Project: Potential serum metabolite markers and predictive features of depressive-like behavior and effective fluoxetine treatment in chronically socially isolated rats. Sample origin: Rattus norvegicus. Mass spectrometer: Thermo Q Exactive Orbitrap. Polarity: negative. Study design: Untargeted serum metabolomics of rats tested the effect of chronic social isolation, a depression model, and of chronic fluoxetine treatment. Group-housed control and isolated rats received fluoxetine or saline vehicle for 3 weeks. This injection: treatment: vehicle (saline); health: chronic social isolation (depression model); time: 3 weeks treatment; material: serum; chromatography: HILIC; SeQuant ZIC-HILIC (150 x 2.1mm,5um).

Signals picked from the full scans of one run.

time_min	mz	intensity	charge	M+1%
26.90	158.8477	1.4e5	-	-
26.90	116.9085	1.3e5	-	-
26.90	83.0255	9.0e4	1	7
26.90	210.8679	2.7e4	-	-
26.90	129.0207	1.8e4	-	-
26.90	238.8586	8.8e3	-	-
26.90	187.8700	8.2e3	-	-
26.96	190.8594	2.4e4	-	-
26.96	162.8328	1.5e4	-	-
26.96	77.0157	9.4e3	-	-
27.02	129.0571	1.9e5	-	-
27.02	89.0150	2.1e4	-	-
27.02	206.7897	9.6e3	-	-
27.07	75.0090	2.5e5	-	-
27.07	91.0293	1.4e5	-	-
27.07	146.9842	4.4e4	-	-
27.07	137.0256	4.0e4	-	-
27.07	148.9811	1.5e4	-	-
27.07	160.8374	1.1e4	-	-
27.13	86.0002	2.3e5	-	-
27.13	89.0476	4.7e4	-	-
27.13	89.0326	1.9e4	-	-
27.13	89.0354	1.8e4	-	-
27.13	89.0410	9.5e3	-	-
27.13	254.8058	8.1e3	-	-
27.18	157.8732	8.1e4	-	-
27.18	166.8341	7.5e4	-	-
27.24	135.0310	1.6e4	-	-
27.24	77.0156	1.1e4	-	-
27.30	161.8768	2.0e5	-	-
27.30	163.8738	3.2e4	-	-
27.30	157.8843	2.3e4	-	-
27.30	162.8345	1.5e4	-	-
27.30	162.8332	1.5e4	-	-
27.30	89.0462	1.3e4	-	-
27.35	132.8691	3.3e5	-	-
27.35	159.8797	3.2e5	-	-
27.35	86.0002	2.6e5	-	-
27.35	75.0090	2.4e5	-	-
27.35	191.8559	1.7e5	1	3
